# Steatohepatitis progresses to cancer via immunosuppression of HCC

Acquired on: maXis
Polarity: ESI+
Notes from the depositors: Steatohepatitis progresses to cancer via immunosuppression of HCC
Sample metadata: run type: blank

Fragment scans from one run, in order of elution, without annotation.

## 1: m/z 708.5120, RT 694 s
W, 0-10%: 93.063 98.106 125.000 138.053 185.074 251.043 441.204 495.203 497.274 552.502 553.315 553.506 609.387 643.538 664.335 665.458 705.668 706.138 706.598 | M, 10-30%: 327.074 383.139 440.206 496.270 551.502 552.327 705.588 706.536 | S, 30-100%: 184.072 439.202 495.268 551.327 607.390 608.392 663.454 664.456 708.514

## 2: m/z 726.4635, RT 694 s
W, 0-10%: 587.532 663.456 685.343 687.446 | M, 10-30%: 184.071 | S, 30-100%: 685.435 686.438

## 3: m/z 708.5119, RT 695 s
W, 0-10%: 125.003 138.057 185.076 251.042 307.107 328.077 339.289 363.171 441.205 478.329 480.665 552.507 553.505 609.397 642.446 665.460 681.996 704.568 705.560 706.803 | M, 10-30%: 327.077 383.140 440.203 496.266 551.501 552.326 608.393 706.553 | S, 30-100%: 184.071 439.201 495.265 551.332 607.389 663.453 664.454 708.510

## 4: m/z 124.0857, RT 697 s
W, 0-10%: 122.971 123.054 124.056 124.111 | M, 10-30%: 123.090 124.037 | S, 30-100%: 124.086

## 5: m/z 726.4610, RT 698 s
W, 0-10%: 663.448 664.456 687.440 | M, 10-30%: 184.071 | S, 30-100%: 685.435 686.436

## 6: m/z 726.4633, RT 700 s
W, 0-10%: 363.286 663.458 664.448 687.444 | M, 10-30%: 184.072 | S, 30-100%: 685.435 686.441

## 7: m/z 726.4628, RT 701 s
W, 0-10%: 124.999 687.446 | S, 30-100%: 184.072 685.435 686.438

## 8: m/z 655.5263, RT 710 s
W, 0-10%: 89.060 109.101 149.136 157.834 187.133 189.005 230.026 233.146 239.191 245.225 247.166 263.229 275.162 289.174 309.280 310.282 335.324 347.243 355.718 405.373 406.375 433.358 434.370 473.399 571.492 592.547 617.289 617.549 618.552 619.554 634.663 641.552 653.311 653.414 653.500 | S, 30-100%: 655.526

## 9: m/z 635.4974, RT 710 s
W, 0-10%: 97.065 109.097 110.034 155.102 157.122 180.179 271.985 275.233 288.204 308.262 309.275 339.289 377.360 389.354 460.388 519.470 520.439 541.450 589.559 632.279 633.318 | M, 10-30%: 108.084 311.290 419.384 588.513 617.526 617.555 618.500 632.531 633.157 633.415 633.473 | S, 30-100%: 328.230 330.248 633.537 635.497

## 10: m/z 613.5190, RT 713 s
W, 0-10%: 133.106 137.095 147.119 155.076 156.038 161.135 183.115 185.130 191.140 215.183 223.123 223.201 241.195 251.196 253.211 273.220 292.301 344.333 351.294 359.291 387.327 423.321 425.386 426.398 467.297 481.871 499.412 513.547 576.520 610.343 610.570 611.578 611.888 | M, 10-30%: 610.476 611.503 | S, 30-100%: 613.518

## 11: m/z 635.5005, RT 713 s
W, 0-10%: 109.098 121.101 125.093 173.128 184.051 186.992 187.071 213.171 215.143 223.093 283.199 287.192 307.268 321.267 329.238 331.249 336.298 352.249 361.166 383.239 431.397 445.280 475.409 519.435 520.440 618.556 632.538 633.146 633.421 633.599 | M, 10-30%: 328.236 330.251 571.511 617.553 633.486 | S, 30-100%: 635.504

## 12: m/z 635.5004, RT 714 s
W, 0-10%: 95.084 108.084 123.087 129.095 179.141 275.233 305.262 306.242 307.248 308.280 309.269 330.289 331.256 332.313 343.151 369.180 377.330 386.187 393.100 478.415 479.143 519.467 521.443 523.799 540.505 571.411 571.518 587.515 614.429 633.417 633.496 | M, 10-30%: 328.235 330.256 617.542 633.547 | S, 30-100%: 635.500

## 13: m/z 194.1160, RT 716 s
W, 0-10%: 134.066 149.106 176.124 | M, 10-30%: 135.042 | S, 30-100%: 194.115

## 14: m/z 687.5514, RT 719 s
W, 0-10%: 87.044 166.130 175.131 177.133 184.071 195.148 202.999 204.128 207.173 215.152 223.120 239.236 258.154 260.187 261.170 279.185 282.283 304.197 325.273 339.297 425.311 476.464 487.440 489.689 551.473 612.444 617.894 673.585 683.557 685.096 685.154 685.251 685.559 | M, 10-30%: 684.553 | S, 30-100%: 685.436 687.556

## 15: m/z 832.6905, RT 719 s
W, 0-10%: 115.050 124.997 143.937 146.980 165.070 219.165 266.989 278.282 283.280 300.284 310.027 317.202 577.536 603.535 616.613 626.536 635.612 647.503 652.568 653.628 672.648 764.577 772.506 814.529 829.592 830.211 830.621 830.698 832.684 | M, 10-30%: 185.071 282.283 671.636 830.574 | S, 30-100%: 184.071 652.623 670.631

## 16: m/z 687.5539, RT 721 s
W, 0-10%: 108.085 117.088 118.083 137.100 137.128 166.129 175.131 184.070 224.103 229.140 233.178 249.265 268.261 292.154 301.190 311.249 331.149 331.903 339.286 348.260 358.291 364.263 390.247 475.217 487.400 488.413 547.510 563.376 563.532 684.434 685.335 685.568 | M, 10-30%: 684.565 685.555 | S, 30-100%: 685.434 687.552

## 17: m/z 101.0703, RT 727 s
M, 10-30%: 98.005 | S, 30-100%: 101.070

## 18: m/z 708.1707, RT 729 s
W, 0-10%: 117.090 223.062 224.062 225.049 227.041 268.003 281.048 285.010 288.003 305.867 327.078 342.219 356.070 357.064 360.028 372.097 373.088 374.102 409.242 432.077 467.308 495.263 622.424 663.448 699.817 705.536 705.616 | M, 10-30%: 184.071 358.070 439.202 679.461 704.832 705.474 | S, 30-100%: 706.152 706.486 708.168

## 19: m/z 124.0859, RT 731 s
W, 0-10%: 115.956 | S, 30-100%: 124.086

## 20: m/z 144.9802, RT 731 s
W, 0-10%: 111.026 128.104 133.958 | M, 10-30%: 123.964 | S, 30-100%: 121.965 131.960 144.979

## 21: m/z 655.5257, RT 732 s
W, 0-10%: 109.101 111.115 163.148 189.124 233.156 236.239 237.138 242.152 247.166 252.193 263.233 267.221 275.154 282.032 285.052 289.182 290.223 307.255 311.253 346.248 348.238 394.296 405.184 507.657 571.500 589.828 596.691 617.447 617.552 618.548 635.552 641.556 651.692 652.369 653.508 | S, 30-100%: 655.525

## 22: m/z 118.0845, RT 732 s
M, 10-30%: 116.969 117.957 | S, 30-100%: 118.084

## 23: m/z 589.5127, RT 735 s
W, 0-10%: 81.070 95.085 123.119 137.131 171.114 231.157 235.249 247.201 249.264 250.251 255.136 262.243 282.278 308.229 310.312 323.285 391.353 433.412 448.403 505.461 508.467 519.441 527.489 528.502 543.102 543.468 544.549 571.511 574.533 587.406 587.444 | M, 10-30%: 447.380 573.530 587.500 587.545 | S, 30-100%: 589.517

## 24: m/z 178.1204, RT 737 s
W, 0-10%: 111.090 119.049 | S, 30-100%: 178.121

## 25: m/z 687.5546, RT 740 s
W, 0-10%: 99.080 100.079 117.092 137.106 145.089 157.119 175.131 184.071 186.072 186.120 194.979 232.000 233.176 274.197 278.213 279.227 283.149 301.319 355.092 356.925 389.288 395.283 407.303 476.248 513.340 543.831 622.415 625.421 627.523 679.467 683.555 684.646 685.576 | M, 10-30%: 684.564 685.437 | S, 30-100%: 687.553

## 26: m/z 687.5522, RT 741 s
W, 0-10%: 108.085 118.093 137.107 152.116 161.116 173.111 175.131 176.052 176.131 183.052 184.069 195.142 203.125 204.146 224.166 233.170 254.181 272.175 367.268 389.251 425.305 433.983 441.264 563.367 571.184 592.919 614.456 669.493 683.568 684.566 685.376 685.517 685.577 | M, 10-30%: 117.089 685.440 | S, 30-100%: 687.552

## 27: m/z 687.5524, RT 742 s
W, 0-10%: 108.092 117.091 118.093 173.130 175.132 184.072 187.061 199.026 206.134 233.173 234.784 273.186 316.239 322.221 325.218 328.234 330.287 383.253 389.242 407.301 485.826 503.371 505.340 547.410 642.599 665.402 679.657 683.561 684.501 684.658 685.222 685.440 685.524 685.569 | M, 10-30%: 684.561 | S, 30-100%: 687.556

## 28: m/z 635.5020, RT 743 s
W, 0-10%: 99.079 109.104 123.115 135.109 165.168 175.090 187.127 193.088 201.030 211.166 218.155 235.150 247.230 249.226 282.287 329.241 331.255 335.292 349.250 388.026 474.375 507.043 571.512 587.510 588.510 615.517 617.555 632.395 632.529 633.320 633.409 633.467 | M, 10-30%: 328.238 330.251 633.529 | S, 30-100%: 635.499

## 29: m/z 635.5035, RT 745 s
W, 0-10%: 83.084 117.087 125.095 145.101 159.114 167.173 200.133 263.227 274.200 292.155 292.275 307.141 307.231 309.261 331.257 362.042 373.346 419.393 451.421 571.518 572.526 572.558 573.531 574.564 589.220 618.542 620.860 632.247 632.550 633.158 633.395 633.435 | M, 10-30%: 328.237 330.250 633.542 | S, 30-100%: 635.501

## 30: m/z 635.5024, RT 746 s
W, 0-10%: 95.083 119.085 123.117 137.127 149.134 195.145 277.256 290.242 299.194 309.269 318.224 323.266 331.261 343.921 373.236 374.233 419.391 421.394 458.900 471.385 550.917 559.414 561.428 572.503 572.538 573.541 590.515 617.542 632.411 632.525 633.433 633.476 | M, 10-30%: 328.232 330.250 633.539 | S, 30-100%: 635.499

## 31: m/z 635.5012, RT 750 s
W, 0-10%: 108.086 121.096 125.097 137.058 158.122 161.133 163.103 192.115 217.197 231.204 234.143 309.278 310.288 330.254 403.183 404.356 420.388 420.409 443.397 461.390 495.884 571.428 572.444 572.549 573.534 574.550 607.138 615.527 617.556 632.422 633.405 633.478 | M, 10-30%: 328.237 632.538 633.536 | S, 30-100%: 635.504

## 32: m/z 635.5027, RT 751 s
W, 0-10%: 151.107 154.858 171.116 179.142 198.122 201.165 203.124 243.210 255.151 282.243 285.015 306.270 307.239 309.283 328.239 361.328 418.978 419.381 424.028 427.272 467.298 494.481 529.489 541.466 571.503 573.529 615.613 617.565 629.344 632.541 633.412 633.466 | M, 10-30%: 330.254 572.527 633.544 | S, 30-100%: 635.503

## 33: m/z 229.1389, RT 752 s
W, 0-10%: 145.948 204.987 | M, 10-30%: 119.975 143.995 149.942 163.937 163.967 | S, 30-100%: 229.140

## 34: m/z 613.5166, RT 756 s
W, 0-10%: 123.113 135.063 137.131 184.071 187.136 224.134 283.255 303.238 305.245 309.292 331.681 341.267 345.160 348.301 356.294 389.341 421.346 443.389 469.226 473.396 491.168 506.364 517.407 521.444 550.559 555.512 566.555 569.506 610.338 611.382 611.417 | M, 10-30%: 147.114 223.128 334.236 611.502 | S, 30-100%: 613.516

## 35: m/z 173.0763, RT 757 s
W, 0-10%: 133.930 156.099 158.070 | M, 10-30%: 88.077 130.059 | S, 30-100%: 173.075

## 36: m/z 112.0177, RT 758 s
W, 0-10%: 108.998 | M, 10-30%: 79.000 89.000 93.001 100.013 107.014 112.017 | S, 30-100%: 88.003 97.009 98.008 101.012 106.013 109.020

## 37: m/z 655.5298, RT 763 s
W, 0-10%: 139.153 172.788 173.135 194.128 201.162 221.186 263.231 289.178 309.280 317.210 321.280 335.292 345.204 347.257 348.268 416.702 424.401 431.321 435.158 487.405 505.429 516.385 571.499 575.515 581.320 590.496 614.558 617.552 618.558 619.557 637.547 653.506 | S, 30-100%: 655.527

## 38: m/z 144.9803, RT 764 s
W, 0-10%: 104.042 116.974 118.966 123.952 | S, 30-100%: 121.964 131.959 144.982

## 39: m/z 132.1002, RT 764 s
W, 0-10%: 100.014 117.977 120.962 | M, 10-30%: 97.977 98.006 109.016 111.020 | S, 30-100%: 86.097 132.101

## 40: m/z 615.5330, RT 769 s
W, 0-10%: 85.104 131.084 172.191 186.074 219.215 224.115 237.943 241.183 254.245 265.265 282.269 292.294 300.287 311.295 321.221 323.276 334.241 447.355 448.433 473.401 474.391 525.458 543.778 559.533 568.530 572.507 573.352 594.583 600.441 600.478 612.496 612.593 613.297 613.589 | M, 10-30%: 613.516 | S, 30-100%: 615.532
